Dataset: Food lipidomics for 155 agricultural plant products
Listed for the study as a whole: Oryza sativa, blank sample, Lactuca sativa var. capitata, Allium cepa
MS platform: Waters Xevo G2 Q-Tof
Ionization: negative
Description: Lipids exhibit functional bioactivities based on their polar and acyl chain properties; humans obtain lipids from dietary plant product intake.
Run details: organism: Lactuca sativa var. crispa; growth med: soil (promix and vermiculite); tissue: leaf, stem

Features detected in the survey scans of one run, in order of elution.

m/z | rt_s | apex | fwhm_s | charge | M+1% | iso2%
939.536 | 465 | 1.6e2 | 3 | - | - | -
158.973 | 466 | 5.2e2 | 2 | - | - | -
195.813 | 466 | 4.5e2 | 4 | - | - | -
868.578 | 466 | 2.2e2 | 1 | - | - | -
142.887 | 466 | 1.7e2 | 3 | - | - | -
130.043 | 466 | 4.8e2 | 2 | - | - | -
969.775 | 466 | 3.2e2 | 3 | - | - | -
842.603 | 466 | 2.4e2 | 3 | - | - | -
698.484 | 466 | 2.0e2 | 7 | - | - | -
156.985 | 466 | 3.0e2 | 2 | - | - | -
951.516 | 467 | 2.0e2 | 3 | - | - | -
148.054 | 467 | 2.5e2 | 1 | - | - | -
1011.805 | 467 | 1.8e2 | 1 | - | - | -
674.478 | 467 | 1.8e2 | 1 | - | - | -
791.413 | 467 | 1.7e2 | 5 | - | - | -
796.386 | 467 | 1.6e2 | 3 | - | - | -
958.776 | 467 | 2.2e2 | 2 | - | - | -
937.538 | 468 | 3.1e2 | 1 | - | - | -
793.417 | 468 | 2.8e2 | 3 | - | - | -
1022.847 | 468 | 1.6e2 | 4 | - | - | -
670.459 | 468 | 4.5e2 | 2 | - | - | -
1445.949 | 468 | 3.3e2 | 2 | - | - | -
199.804 | 468 | 2.2e2 | 4 | - | - | -
691.436 | 468 | 3.7e2 | 2 | - | - | -
947.748 | 468 | 3.1e2 | 2 | - | - | -
734.464 | 468 | 1.7e2 | 2 | - | - | -
112.998 | 469 | 2.2e2 | 2 | - | - | -
756.443 | 469 | 1.6e2 | 2 | - | - | -
597.532 | 469 | 2.3e2 | 3 | - | - | -
187.943 | 469 | 2.9e2 | 2 | - | - | -
791.400 | 469 | 2.5e2 | 5 | - | - | -
123.059 | 469 | 2.4e2 | 1 | - | - | -
698.497 | 469 | 2.2e2 | 3 | - | - | -
694.458 | 470 | 6.2e2 | 6 | - | - | -
957.771 | 470 | 5.6e2 | 3 | 1 | 36 | -
697.477 | 470 | 4.0e2 | 3 | - | - | -
197.810 | 471 | 3.6e2 | 3 | - | - | -
984.787 | 471 | 2.3e2 | 4 | - | - | -
124.052 | 471 | 2.0e2 | 2 | - | - | -
697.485 | 472 | 4.7e2 | 2 | - | - | -
698.480 | 472 | 2.3e2 | 3 | - | - | -
142.887 | 472 | 2.0e2 | 4 | - | - | -
758.457 | 472 | 1.8e2 | 2 | - | - | -
970.772 | 472 | 3.9e2 | 5 | 1 | 62 | -
937.528 | 472 | 3.8e2 | 2 | - | - | -
691.448 | 472 | 2.0e2 | 2 | - | - | -
180.840 | 473 | 6.4e2 | 3 | - | - | -
969.782 | 473 | 6.1e2 | 5 | - | - | -
673.480 | 473 | 2.9e2 | 2 | - | - | -
122.038 | 473 | 1.7e2 | 3 | - | - | -
197.806 | 473 | 3.9e2 | 3 | - | - | -
187.945 | 473 | 2.3e2 | 3 | - | - | -
226.900 | 473 | 2.2e2 | 3 | - | - | -
1445.954 | 473 | 1.7e2 | 2 | - | - | -
939.536 | 473 | 2.0e2 | 4 | - | - | -
219.845 | 473 | 1.8e2 | 4 | - | - | -
691.429 | 474 | 5.5e2 | 3 | - | - | -
769.440 | 474 | 3.2e2 | 3 | - | - | -
142.883 | 474 | 2.6e2 | 6 | - | - | -
696.473 | 474 | 6.8e2 | 7 | - | - | -
231.935 | 474 | 1.6e2 | 5 | - | - | -
672.467 | 475 | 6.4e2 | 8 | - | - | -
134.035 | 475 | 2.0e2 | 2 | - | - | -
696.466 | 475 | 6.2e2 | 2 | - | - | -
791.405 | 475 | 1.8e2 | 2 | - | - | -
231.930 | 475 | 1.7e2 | 2 | - | - | -
195.811 | 475 | 3.8e2 | 4 | - | - | -
974.780 | 475 | 2.0e2 | 3 | - | - | -
983.788 | 476 | 7.4e2 | 2 | 1 | 63 | -
1117.884 | 476 | 6.1e2 | 4 | - | - | -
699.487 | 476 | 1.9e2 | 2 | - | - | -
983.796 | 476 | 5.9e2 | 4 | - | - | -
694.453 | 476 | 4.6e2 | 2 | - | - | -
197.811 | 476 | 4.2e2 | 1 | - | - | -
673.471 | 476 | 2.5e2 | 1 | - | - | -
938.534 | 476 | 1.6e2 | 3 | - | - | -
697.477 | 477 | 4.9e2 | 6 | - | - | -
134.037 | 477 | 2.0e2 | 1 | - | - | -
961.764 | 477 | 7.0e2 | 1 | - | - | -
1444.957 | 477 | 3.5e2 | 2 | - | - | -
324.717 | 477 | 2.8e2 | 2 | - | - | -
106.041 | 477 | 1.8e2 | 5 | - | - | -
1118.883 | 477 | 6.4e2 | 3 | - | - | -
1117.907 | 477 | 4.1e2 | 3 | - | - | -
974.767 | 477 | 1.9e2 | 2 | - | - | -
124.055 | 477 | 1.8e2 | 2 | - | - | -
758.462 | 477 | 1.7e2 | 3 | - | - | -
870.624 | 478 | 2.3e2 | 3 | - | - | -
670.456 | 478 | 5.4e2 | 1 | - | - | -
142.888 | 478 | 2.8e2 | 4 | - | - | -
963.757 | 478 | 3.0e2 | 4 | - | - | -
696.472 | 478 | 7.2e2 | 4 | - | - | -
113.002 | 478 | 2.1e2 | 3 | - | - | -
694.461 | 479 | 3.1e2 | 1 | - | - | -
1445.943 | 479 | 1.8e2 | 3 | - | - | -
1118.870 | 480 | 4.1e2 | 2 | 1 | 26 | -
197.807 | 480 | 3.0e2 | 1 | - | - | -
199.805 | 480 | 2.6e2 | 4 | - | - | -
988.773 | 480 | 2.1e2 | 2 | - | - | -
180.841 | 480 | 7.1e2 | 4 | - | - | -
983.781 | 480 | 4.6e2 | 3 | - | - | -
322.715 | 480 | 3.8e2 | 2 | - | - | -
1447.956 | 480 | 2.0e2 | 2 | - | - | -
845.711 | 480 | 1.6e2 | 3 | - | - | -
673.481 | 481 | 4.4e2 | 2 | - | - | -
197.805 | 481 | 4.0e2 | 2 | - | - | -
698.473 | 481 | 2.2e2 | 2 | - | - | -
187.943 | 481 | 3.5e2 | 3 | - | - | -
123.055 | 481 | 1.8e2 | 2 | - | - | -
697.480 | 481 | 4.0e2 | 2 | - | - | -
195.810 | 481 | 2.9e2 | 3 | - | - | -
846.711 | 481 | 2.0e2 | 3 | - | - | -
985.806 | 481 | 1.9e2 | 2 | - | - | -
180.844 | 481 | 5.8e2 | 1 | - | - | -
984.795 | 482 | 2.9e2 | 6 | - | - | -
699.482 | 482 | 2.4e2 | 2 | - | - | -
748.625 | 482 | 1.7e2 | 2 | - | - | -
158.973 | 482 | 4.6e2 | 2 | - | - | -
123.057 | 482 | 2.1e2 | 2 | - | - | -
729.422 | 482 | 2.2e2 | 2 | - | - | -
892.705 | 482 | 1.6e2 | 1 | - | - | -
843.598 | 483 | 1.9e2 | 3 | - | - | -
144.887 | 483 | 2.6e2 | 2 | - | - | -
983.793 | 483 | 5.3e2 | 3 | - | - | -
142.884 | 483 | 4.1e2 | 2 | - | - | -
734.461 | 483 | 2.0e2 | 2 | - | - | -
699.497 | 483 | 1.8e2 | 5 | - | - | -
937.556 | 484 | 2.0e2 | 1 | - | - | -
204.937 | 484 | 1.7e2 | 2 | - | - | -
197.808 | 484 | 2.6e2 | 1 | - | - | -
195.812 | 484 | 2.2e2 | 2 | - | - | -
134.042 | 484 | 2.2e2 | 2 | - | - | -
136.052 | 484 | 1.7e2 | 5 | - | - | -
691.438 | 485 | 3.7e2 | 4 | - | - | -
891.710 | 485 | 1.8e2 | 2 | - | - | -
983.780 | 485 | 5.8e2 | 2 | 1 | 51 | 75
698.480 | 485 | 2.9e2 | 3 | - | - | -
998.813 | 485 | 2.2e2 | 2 | - | - | -
793.432 | 485 | 1.8e2 | 2 | - | - | -
882.684 | 485 | 1.8e2 | 2 | - | - | -
824.552 | 485 | 1.6e2 | 1 | - | - | -
670.443 | 485 | 2.9e2 | 4 | - | - | -
997.816 | 485 | 1.6e2 | 2 | - | - | -
1447.970 | 486 | 2.3e2 | 3 | - | - | -
137.035 | 486 | 1.8e2 | 3 | - | - | -
691.423 | 486 | 3.2e2 | 2 | - | - | -
139.005 | 487 | 3.3e2 | 3 | - | - | -
187.945 | 487 | 2.1e2 | 2 | - | - | -
144.882 | 487 | 4.2e2 | 2 | - | - | -
485.283 | 487 | 2.6e2 | 2 | - | - | -
791.417 | 487 | 2.4e2 | 3 | - | - | -
148.050 | 487 | 1.8e2 | 2 | - | - | -
195.813 | 488 | 2.6e2 | 2 | - | - | -
322.715 | 488 | 2.2e2 | 4 | - | - | -
735.467 | 488 | 2.2e2 | 2 | - | - | -
115.003 | 488 | 3.0e2 | 3 | - | - | -
697.640 | 488 | 1.8e2 | 2 | - | - | -
842.599 | 489 | 2.9e2 | 1 | - | - | -
694.459 | 489 | 5.9e2 | 6 | - | - | -
793.433 | 489 | 2.5e2 | 1 | - | - | -
698.479 | 489 | 2.2e2 | 4 | - | - | -
231.936 | 489 | 1.6e2 | 2 | - | - | -
691.437 | 489 | 3.0e2 | 3 | - | - | -
937.533 | 489 | 2.2e2 | 2 | - | - | -
197.811 | 490 | 2.7e2 | 2 | - | - | -
485.276 | 490 | 1.9e2 | 3 | - | - | -
180.840 | 490 | 6.5e2 | 8 | - | - | -
1049.857 | 490 | 3.3e2 | 2 | - | - | -
938.521 | 490 | 4.9e2 | 1 | - | - | -
700.496 | 490 | 1.7e2 | 2 | - | - | -
158.974 | 491 | 7.4e2 | 2 | - | - | -
734.450 | 491 | 2.2e2 | 2 | - | - | -
136.052 | 491 | 1.7e2 | 2 | - | - | -
197.805 | 491 | 2.8e2 | 5 | - | - | -
187.946 | 491 | 2.3e2 | 2 | - | - | -
124.054 | 491 | 2.4e2 | 2 | - | - | -
148.052 | 491 | 2.2e2 | 3 | - | - | -
590.596 | 492 | 3.7e2 | 3 | - | - | -
870.635 | 492 | 3.2e2 | 2 | - | - | -
756.449 | 492 | 2.6e2 | 2 | - | - | -
201.958 | 492 | 2.0e2 | 2 | - | - | -
985.802 | 492 | 1.6e2 | 2 | 1 | 70 | -
938.542 | 492 | 2.8e2 | 2 | - | - | -
187.940 | 492 | 3.3e2 | 1 | - | - | -
320.714 | 492 | 2.6e2 | 4 | - | - | -
142.877 | 492 | 3.6e2 | 1 | - | - | -
952.523 | 492 | 1.6e2 | 2 | - | - | -
755.430 | 493 | 1.7e2 | 3 | - | - | -
691.435 | 493 | 3.1e2 | 2 | - | - | -
842.595 | 493 | 3.0e2 | 1 | - | - | -
134.039 | 493 | 2.2e2 | 3 | - | - | -
137.032 | 494 | 3.0e2 | 2 | - | - | -
754.435 | 494 | 1.8e2 | 2 | - | - | -
142.883 | 494 | 1.7e2 | 1 | - | - | -
199.802 | 494 | 1.7e2 | 3 | - | - | -
1445.938 | 494 | 2.3e2 | 1 | - | - | -
694.462 | 494 | 5.6e2 | 3 | - | - | -
870.615 | 494 | 3.2e2 | 6 | - | - | -
158.975 | 494 | 7.2e2 | 4 | - | - | -
670.447 | 494 | 2.8e2 | 4 | - | - | -
792.425 | 494 | 1.8e2 | 2 | - | - | -
769.441 | 495 | 2.7e2 | 3 | - | - | -
757.464 | 495 | 2.7e2 | 2 | - | - | -
322.721 | 495 | 2.5e2 | 3 | - | - | -
106.043 | 495 | 2.0e2 | 3 | - | - | -
673.469 | 495 | 4.1e2 | 3 | - | - | -
698.491 | 495 | 2.3e2 | 2 | - | - | -
734.469 | 496 | 2.2e2 | 4 | - | - | -
756.435 | 496 | 3.9e2 | 1 | - | - | -
127.050 | 496 | 1.9e2 | 3 | - | - | -
197.806 | 496 | 3.6e2 | 3 | - | - | -
673.479 | 497 | 2.8e2 | 3 | - | - | -
134.033 | 497 | 3.8e2 | 2 | - | - | -
322.712 | 497 | 2.7e2 | 3 | - | - | -
692.435 | 497 | 2.2e2 | 6 | - | - | -
180.842 | 497 | 7.2e2 | 4 | - | - | -
144.881 | 498 | 4.5e2 | 6 | - | - | -
123.056 | 498 | 3.6e2 | 2 | - | - | -
1276.852 | 498 | 2.6e2 | 1 | - | - | -
757.449 | 498 | 1.8e2 | 4 | - | - | -
187.944 | 499 | 2.3e2 | 2 | - | - | -
134.036 | 499 | 2.2e2 | 1 | - | - | -
106.041 | 499 | 4.2e2 | 2 | - | - | -
696.463 | 499 | 5.8e2 | 5 | - | - | -
938.539 | 499 | 5.6e2 | 2 | - | - | -
485.282 | 499 | 2.9e2 | 3 | - | - | -
195.810 | 499 | 2.0e2 | 2 | - | - | -
197.810 | 499 | 2.0e2 | 3 | - | - | -
937.536 | 499 | 2.9e2 | 3 | - | - | -
813.402 | 499 | 1.8e2 | 1 | - | - | -
563.574 | 500 | 4.2e2 | 3 | 1 | 37 | -
691.434 | 500 | 3.8e2 | 2 | - | - | -
684.648 | 500 | 3.5e2 | 2 | - | - | -
937.536 | 500 | 2.9e2 | 3 | - | - | -
199.805 | 500 | 2.0e2 | 1 | - | - | -
697.479 | 501 | 6.8e2 | 3 | 1 | 46 | -
231.933 | 501 | 3.1e2 | 2 | - | - | -
589.594 | 501 | 4.0e2 | 2 | - | - | -
673.484 | 501 | 2.6e2 | 2 | - | - | -
683.632 | 501 | 6.9e2 | 4 | - | - | -
694.463 | 501 | 6.7e2 | 3 | - | - | -
696.474 | 501 | 5.7e2 | 4 | - | - | -
1021.827 | 501 | 5.0e2 | 2 | - | - | -
107.028 | 502 | 2.4e2 | 2 | - | - | -
106.046 | 502 | 2.9e2 | 2 | - | - | -
187.944 | 502 | 1.9e2 | 2 | - | - | -
123.056 | 503 | 2.6e2 | 5 | - | - | -
130.039 | 503 | 2.4e2 | 2 | - | - | -
146.881 | 503 | 2.0e2 | 2 | - | - | -
144.880 | 503 | 3.7e2 | 2 | - | - | -
870.623 | 503 | 2.3e2 | 2 | - | - | -
148.052 | 504 | 2.3e2 | 1 | - | - | -
699.509 | 504 | 2.4e2 | 2 | - | - | -
1012.830 | 504 | 2.3e2 | 3 | - | - | -
101.937 | 504 | 1.8e2 | 2 | - | - | -
109.038 | 504 | 5.6e2 | 2 | - | - | -
1021.821 | 504 | 4.9e2 | 1 | - | - | -
1011.810 | 504 | 3.6e2 | 3 | - | - | -
669.445 | 504 | 7.0e2 | 3 | - | - | -
729.411 | 504 | 2.4e2 | 2 | - | - | -
673.479 | 505 | 4.6e2 | 6 | - | - | -
815.411 | 505 | 2.4e2 | 2 | - | - | -
698.493 | 505 | 1.9e2 | 3 | - | - | -
694.450 | 505 | 6.2e2 | 4 | - | - | -
150.067 | 505 | 1.8e2 | 3 | - | - | -
842.569 | 505 | 2.4e2 | 2 | - | - | -
670.467 | 505 | 1.8e2 | 2 | - | - | -
757.461 | 505 | 2.1e2 | 1 | - | - | -
1022.815 | 506 | 3.6e2 | 1 | - | - | -
999.818 | 506 | 2.2e2 | 3 | 1 | 67 | -
696.474 | 506 | 6.8e2 | 5 | - | - | -
870.638 | 506 | 3.3e2 | 3 | - | - | -
138.019 | 506 | 2.9e2 | 2 | - | - | -
142.885 | 506 | 2.4e2 | 2 | - | - | -
729.419 | 507 | 3.8e2 | 3 | - | - | -
123.051 | 507 | 1.6e2 | 1 | - | - | -
842.593 | 507 | 3.6e2 | 4 | - | - | -
485.284 | 507 | 2.9e2 | 3 | - | - | -
1021.834 | 507 | 1.8e2 | 2 | - | - | -
734.453 | 507 | 1.7e2 | 3 | - | - | -
116.923 | 508 | 2.1e2 | 3 | - | - | -
672.470 | 508 | 7.3e2 | 6 | - | - | -
769.427 | 508 | 3.4e2 | 1 | - | - | -
756.449 | 509 | 2.7e2 | 2 | - | - | -
123.055 | 509 | 3.2e2 | 2 | - | - | -
322.711 | 509 | 1.7e2 | 2 | - | - | -
937.532 | 509 | 2.1e2 | 2 | - | - | -
148.049 | 509 | 2.3e2 | 1 | - | - | -
130.044 | 509 | 1.9e2 | 3 | - | - | -
670.461 | 510 | 2.6e2 | 4 | - | - | -
795.444 | 510 | 1.7e2 | 2 | - | - | -
144.883 | 510 | 3.4e2 | 2 | - | - | -
758.460 | 510 | 3.5e2 | 4 | - | - | -
1012.812 | 510 | 2.2e2 | 2 | - | - | -
696.465 | 511 | 7.3e2 | 2 | - | - | -
769.414 | 511 | 3.4e2 | 2 | - | - | -
121.040 | 511 | 2.6e2 | 2 | - | - | -
106.041 | 511 | 2.0e2 | 3 | - | - | -
691.433 | 511 | 4.4e2 | 3 | - | - | -
791.418 | 511 | 3.7e2 | 2 | - | - | -
322.718 | 511 | 2.6e2 | 4 | - | - | -
124.057 | 511 | 1.7e2 | 2 | - | - | -
197.811 | 512 | 2.6e2 | 6 | - | - | -
694.451 | 512 | 7.0e2 | 3 | - | - | -
938.543 | 512 | 2.4e2 | 2 | - | - | -
124.049 | 512 | 2.0e2 | 5 | - | - | -
142.888 | 513 | 2.0e2 | 2 | - | - | -
146.968 | 513 | 3.4e2 | 2 | - | - | -
734.456 | 513 | 2.0e2 | 1 | - | - | -
134.037 | 513 | 1.8e2 | 2 | - | - | -
157.930 | 514 | 1.7e2 | 2 | - | - | -
127.051 | 514 | 1.8e2 | 2 | - | - | -
136.053 | 514 | 3.0e2 | 3 | - | - | -
146.880 | 514 | 2.2e2 | 2 | - | - | -
769.426 | 514 | 2.1e2 | 2 | - | - | -
829.707 | 514 | 4.7e2 | 3 | - | - | -
698.478 | 515 | 3.1e2 | 2 | - | - | -
793.420 | 515 | 2.0e2 | 2 | - | - | -
485.287 | 515 | 1.7e2 | 3 | - | - | -
180.840 | 515 | 7.1e2 | 7 | - | - | -
123.058 | 515 | 5.3e2 | 1 | - | - | -
951.521 | 515 | 3.3e2 | 3 | - | - | -
142.883 | 515 | 3.9e2 | 4 | - | - | -
830.715 | 515 | 3.2e2 | 2 | - | - | -
106.041 | 515 | 1.6e2 | 4 | - | - | -
692.443 | 516 | 1.7e2 | 4 | - | - | -
195.810 | 516 | 2.8e2 | 4 | - | - | -
101.934 | 516 | 1.9e2 | 3 | - | - | -
134.034 | 516 | 1.9e2 | 3 | - | - | -
130.040 | 516 | 1.6e2 | 2 | - | - | -
938.541 | 517 | 2.4e2 | 4 | - | - | -
734.453 | 517 | 1.7e2 | 1 | - | - | -
694.449 | 517 | 6.9e2 | 2 | - | - | -
139.008 | 518 | 2.6e2 | 2 | - | - | -
197.807 | 518 | 3.0e2 | 2 | - | - | -
732.439 | 519 | 2.0e2 | 1 | - | - | -
697.476 | 519 | 3.7e2 | 3 | - | - | -
219.848 | 519 | 2.7e2 | 2 | - | - | -
692.443 | 519 | 2.6e2 | 1 | - | - | -
937.538 | 519 | 3.3e2 | 10 | - | - | -
123.056 | 520 | 1.8e2 | 3 | - | - | -
673.489 | 520 | 4.5e2 | 2 | 1 | 20 | -
322.720 | 520 | 2.5e2 | 5 | - | - | -
793.425 | 520 | 1.8e2 | 3 | - | - | -
187.944 | 520 | 2.3e2 | 2 | - | - | -
120.058 | 520 | 1.8e2 | 3 | - | - | -
754.427 | 521 | 1.6e2 | 3 | - | - | -
697.483 | 521 | 5.5e2 | 4 | - | - | -
144.881 | 521 | 3.5e2 | 5 | - | - | -
938.550 | 521 | 2.8e2 | 2 | - | - | -
617.627 | 522 | 3.5e2 | 2 | - | - | -
694.464 | 522 | 3.4e2 | 2 | - | - | -
122.035 | 522 | 2.2e2 | 2 | - | - | -
134.036 | 522 | 2.1e2 | 3 | - | - | -
751.405 | 522 | 1.9e2 | 1 | - | - | -
769.413 | 522 | 1.7e2 | 1 | - | - | -
106.041 | 522 | 2.9e2 | 3 | - | - | -
127.051 | 522 | 1.6e2 | 2 | - | - | -
938.530 | 522 | 2.2e2 | 2 | - | - | -
324.715 | 522 | 1.9e2 | 2 | - | - | -
322.714 | 523 | 2.1e2 | 7 | - | - | -
226.899 | 523 | 3.2e2 | 3 | - | - | -
112.997 | 524 | 2.3e2 | 3 | - | - | -
673.485 | 524 | 4.5e2 | 1 | - | - | -
691.431 | 524 | 2.9e2 | 5 | - | - | -
320.715 | 524 | 2.3e2 | 3 | - | - | -
729.435 | 524 | 2.1e2 | 2 | - | - | -
618.632 | 524 | 3.9e2 | 4 | - | - | -
699.494 | 525 | 3.0e2 | 3 | - | - | -
144.878 | 525 | 4.2e2 | 4 | - | - | -
197.810 | 525 | 3.6e2 | 2 | - | - | -
793.423 | 525 | 2.5e2 | 2 | - | - | -
112.042 | 525 | 1.8e2 | 2 | - | - | -
158.974 | 525 | 6.9e2 | 6 | - | - | -
142.882 | 525 | 4.7e2 | 1 | - | - | -
144.883 | 525 | 3.1e2 | 3 | - | - | -
698.475 | 526 | 2.4e2 | 2 | - | - | -
951.534 | 526 | 1.9e2 | 1 | - | - | -
756.446 | 526 | 3.2e2 | 2 | - | - | -
318.714 | 526 | 1.8e2 | 3 | - | - | -
670.456 | 527 | 2.9e2 | 9 | - | - | -
672.472 | 527 | 6.4e2 | 10 | - | - | -
618.621 | 527 | 2.9e2 | 3 | - | - | -
692.436 | 527 | 1.7e2 | 3 | - | - | -
694.457 | 528 | 5.1e2 | 9 | - | - | -
197.805 | 528 | 3.3e2 | 2 | - | - | -
187.942 | 528 | 2.2e2 | 4 | - | - | -
195.812 | 528 | 3.6e2 | 1 | - | - | -
106.040 | 529 | 1.8e2 | 3 | - | - | -
791.416 | 529 | 4.3e2 | 2 | - | - | -
142.879 | 529 | 1.8e2 | 3 | - | - | -
320.720 | 529 | 2.3e2 | 2 | - | - | -
1050.853 | 529 | 1.9e2 | 2 | - | - | -
673.485 | 530 | 2.9e2 | 3 | - | - | -
1039.827 | 530 | 1.7e2 | 3 | - | - | -
699.499 | 530 | 2.6e2 | 1 | - | - | -
758.466 | 530 | 2.4e2 | 6 | - | - | -
144.883 | 530 | 3.5e2 | 6 | - | - | -
756.448 | 531 | 2.7e2 | 2 | - | - | -
937.538 | 531 | 2.5e2 | 2 | - | - | -
